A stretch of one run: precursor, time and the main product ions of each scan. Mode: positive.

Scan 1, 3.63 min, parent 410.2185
Vs [50-100%]: 120.0806
S [20-50%]: 206.0990
M [5-20%]: 72.0801,86.0976,103.0536,104.0523,105.0673,121.0840,130.0648,132.0802,158.0961,251.1219,279.1694
W [0-5%]: 84.0807,134.0972,159.0926,166.0849,172.1163,186.0933,187.0902,219.1466,252.1209

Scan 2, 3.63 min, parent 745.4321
Vs [50-100%]: 86.0979,120.0802,155.0697,380.1519,502.2757,599.3062,622.0211,644.0048,742.3950
S [20-50%]: 315.1712,357.1746,500.2348,623.0395,704.3750,707.2130,743.2924

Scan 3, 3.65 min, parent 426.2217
Vs [50-100%]: 86.0967,129.1075,131.0683,159.0927,160.0929,166.0856,180.0990,423.7070
S [20-50%]: 99.0442,130.0635,158.0973,170.0552,187.0834,213.1033,230.1310,301.1343,311.0979,359.0232,377.6699,409.1478,423.2078,424.2124

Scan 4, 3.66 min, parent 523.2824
Vs [50-100%]: 86.0959,199.1797,227.1740,520.2665,520.7679
S [20-50%]: 72.0795,89.0600,120.0818,129.1032,133.0860,180.1037,201.1271,233.1651,295.1626,340.2659
M [5-20%]: 228.1788,234.0983,243.1331,246.1243,381.1183,393.2132,521.2687

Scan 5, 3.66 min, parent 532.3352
Vs [50-100%]: 70.0660,102.0571,120.0824,124.0751,129.1010,159.0909,180.0998,200.1411,279.1655,286.1429
S [20-50%]: 118.0544,189.1150,201.1220,209.0980,230.1235,231.1175,261.1116,291.1248,299.1608,409.1782,477.2424,479.2643

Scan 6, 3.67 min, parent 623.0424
Vs [50-100%]: 540.0064
S [20-50%]: 475.9921,477.9900,558.0138
M [5-20%]: 331.9555,351.9624,353.9536,393.9704,413.9774,415.9731,455.9901,457.9856,541.0085

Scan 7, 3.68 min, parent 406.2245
Vs [50-100%]: 279.1302,403.7093,404.2097,404.2411,404.7070
S [20-50%]: 120.0792,126.0917,178.1159,229.1531,262.1328,279.1697,284.1635,291.0836,334.7917,363.1000,368.1541

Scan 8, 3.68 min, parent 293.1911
Vs [50-100%]: 120.0813
S [20-50%]: 103.0545
M [5-20%]: 56.9650,86.0970,91.0539,121.0854,207.0845
W [0-5%]: 84.9586,202.1106

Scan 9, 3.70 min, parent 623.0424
Vs [50-100%]: 540.0065
S [20-50%]: 475.9929,477.9906,558.0173
M [5-20%]: 331.9535,393.9723,413.9811,415.9712,455.9885,541.0082
W [0-5%]: 269.9340,351.9594,416.9541,457.9867,559.0175

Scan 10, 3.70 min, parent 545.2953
Vs [50-100%]: 229.1560,542.2774,543.3293
S [20-50%]: 219.1116,542.7796
M [5-20%]: 86.0947,89.0600,132.1003,147.0743,166.0848,191.1173,215.1403,230.1568,247.1106,261.1340,283.1682,316.1267,349.1812,399.1500,407.1627,543.2200,543.2785

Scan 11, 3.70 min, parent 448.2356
Vs [50-100%]: 86.0964,166.0841,240.1148,246.1107,290.1015,435.2108,445.2165
S [20-50%]: 120.0805,159.0891,173.1246,180.1067,201.1218,216.1142,228.1143,247.1676,336.1858,381.6584,419.1974,445.7167,446.1263,446.1573,446.2072

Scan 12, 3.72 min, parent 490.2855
Vs [50-100%]: 86.0964,173.1286,205.1175
S [20-50%]: 118.0852,129.1017,186.1226,201.1234
M [5-20%]: 72.0819,159.0787,159.1099,166.0603,187.1058,209.1416,215.1413,233.1675,237.1338,243.1377,244.1319,258.1414,303.2032,350.2176,391.2104

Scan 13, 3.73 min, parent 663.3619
Vs [50-100%]: 302.1493
S [20-50%]: 136.0750,303.1530,465.2147
M [5-20%]: 70.0655,137.0779,171.1471,199.1441,205.0966,233.1301,261.1229,362.2046,466.2201
W [0-5%]: 86.0952,120.0800,128.0703,129.0998,157.0980,262.1292,299.1292,304.1610,616.2582

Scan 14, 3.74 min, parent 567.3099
Vs [50-100%]: 237.1222,564.2896,564.7957
S [20-50%]: 110.0706,133.0853,136.0749,238.1246,565.2924
M [5-20%]: 74.0605,86.0946,89.0606,106.0510,192.1014,239.1012,263.1422,265.1139,266.1238,283.1723,293.1360,498.2156,565.2192,565.7958

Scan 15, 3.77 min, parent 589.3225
Vs [50-100%]: 586.3101,586.8043,587.3047
S [20-50%]: 86.0965,89.0599,133.0840,177.1097,287.1450
M [5-20%]: 70.0639,155.0735,159.0926,200.1026,215.1412,229.1555,243.1333,302.1456,303.1602,312.1222,527.9299,558.0038,587.0966,587.8149

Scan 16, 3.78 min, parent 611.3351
Vs [50-100%]: 120.0801,608.3161
S [20-50%]: 84.0831,129.0651,133.0860,180.1039,217.0804,217.1180,245.0766,331.1713,447.2848,608.8210,609.3288
M [5-20%]: 182.0799,191.1195,229.1588,322.1721,465.2226,467.7722,525.2819,593.8077,597.3028

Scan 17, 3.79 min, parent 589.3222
Vs [50-100%]: 586.3051,586.8016
S [20-50%]: 120.0824,133.0857,586.0348,587.3031
M [5-20%]: 84.0446,86.0978,101.0708,129.1006,166.0827,260.0965,261.1326,263.1412,267.1337,303.1726,331.1714,349.1897,393.2142,568.8123,578.3187,587.8008

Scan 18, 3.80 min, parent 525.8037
Vs [50-100%]: 118.0859,205.1179
S [20-50%]: 72.0802,86.0965,131.0810,159.0759
M [5-20%]: 129.1024,159.1147,173.1275,180.1024,187.1088,206.1223,226.1197,229.1150,244.1322,258.1480,261.1604,276.1551,303.1695,317.6849,358.2170,389.2408

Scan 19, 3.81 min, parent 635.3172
Vs [50-100%]: 343.1641,633.3394
S [20-50%]: 344.1670
M [5-20%]: 70.0661,101.0706,129.1012,159.0927,209.0928,240.1298,466.2256,467.2378,493.2070,511.2310,635.3110
W [0-5%]: 136.0772,167.0919,345.1749,357.1115,361.0331,416.2800,510.2217,609.8173

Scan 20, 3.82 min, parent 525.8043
Vs [50-100%]: 205.1185
S [20-50%]: 72.0817,86.0974,118.0871,131.0815,159.0771
M [5-20%]: 84.0816,113.0721,120.0807,129.1006,159.1132,166.0876,173.1295,180.1016,226.1180,245.1299,276.1554,303.1706,332.1988,374.2266,460.2921,504.2750

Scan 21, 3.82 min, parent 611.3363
Vs [50-100%]: 608.3159,608.8196
S [20-50%]: 89.0598,133.0874,609.3196
M [5-20%]: 151.0975,177.1128,186.1316,229.1566,240.1003,306.1607,330.9836,349.1786,353.1712,393.2066,428.6523,466.4284,467.2475,484.2297,485.1554,559.8261,609.8062

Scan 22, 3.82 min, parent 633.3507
Vs [50-100%]: 343.1677,630.3255
S [20-50%]: 89.0600,133.0868,177.1104,187.0688,261.1295,301.1251,344.1666,426.1104,467.2412,623.8234,631.8290
M [5-20%]: 129.1021,197.0522,200.1448,243.1253,259.2085,336.1301,399.1882,481.2572,622.3392

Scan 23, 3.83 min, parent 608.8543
Vs [50-100%]: 133.0867,177.1134,199.0984,201.1236,215.1394,305.1575,349.1812,437.2437,481.2529,589.3127,607.3210
S [20-50%]: 89.0602,140.0669,175.0950,187.1083,345.1339,393.2131,465.2261,468.1134,563.2861,605.8038,606.2402

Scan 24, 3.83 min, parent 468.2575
Vs [50-100%]: 344.1732
S [20-50%]: 345.1770
M [5-20%]: 86.0975,110.0703,120.0812,130.0465,180.1023,271.1458,283.1431,285.1579,343.1655,381.1894,425.1649,466.2885
W [0-5%]: 89.0585,133.0881,137.0213,143.1182,286.1639,286.2163,299.1793,329.0389

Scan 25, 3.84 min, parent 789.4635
Vs [50-100%]: 380.1923,398.2036,449.2405,563.2812,606.3580,607.3642,624.3726
S [20-50%]: 86.0952,120.0804,341.1839,381.1964,399.2104,493.2812,506.2634,511.2839,525.2977,564.2858,596.3763,625.3702,676.3728
M [5-20%]: 352.1929,450.2375

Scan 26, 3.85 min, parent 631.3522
Vs [50-100%]: 102.0531,129.1028,133.0850,159.0907,237.1349
S [20-50%]: 137.0225,155.0682,166.0633,186.1251,209.1346,215.1389,229.1177,238.1359,244.1113,327.1722,349.1850,373.2213,451.2650,452.2612,545.3057,602.3336,628.2887

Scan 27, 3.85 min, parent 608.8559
Vs [50-100%]: 89.0597,133.0854
S [20-50%]: 118.0842,177.1114,303.1698,330.1813,331.1749,361.2025,606.2726,607.3118
M [5-20%]: 155.0699,159.0934,189.0855,243.1253,287.1462,442.1939,466.3993,487.1883,522.2479,593.3173,600.3486,606.3321

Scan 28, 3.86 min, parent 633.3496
Vs [50-100%]: 630.3281,630.8352
S [20-50%]: 86.0980,133.0853,631.3389
M [5-20%]: 72.0803,102.0560,159.0922,177.1150,186.1233,229.1200,232.1439,237.1357,245.0773,261.1264,305.1576,350.2198,416.2610,451.2713,481.2635,613.3354,631.8356

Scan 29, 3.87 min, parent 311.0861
Vs [50-100%]: 108.0444,156.0764
S [20-50%]: 92.0495,156.0108
M [5-20%]: 141.0524,154.0613,157.0817,173.0570,230.0788,245.1046,311.0817
W [0-5%]: 65.0389,89.0704,109.0467,110.0604,126.0673,127.0495,140.0447,155.0654,157.0110,157.0470,218.0240

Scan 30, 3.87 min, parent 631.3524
Vs [50-100%]: 86.0966,89.0575,133.0852,159.0913,416.2560
S [20-50%]: 102.0540,129.1039,155.0701,166.0586,173.0891,214.1286,217.0847,237.1337,239.1472,243.1299,261.1365,345.2286,392.2084,451.2618,545.3031,602.3207
M [5-20%]: 629.3437

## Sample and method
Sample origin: Homo sapiens
Mass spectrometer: maXis
Preparation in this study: Fecal extracts analysed by C18 reversed-phase UHPLC coupled to a high-resolution Q-Exactive mass spectrometer.
Clinical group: Crohn's disease
Material: feces
Study: IBD Severity Part 2 Human Samples
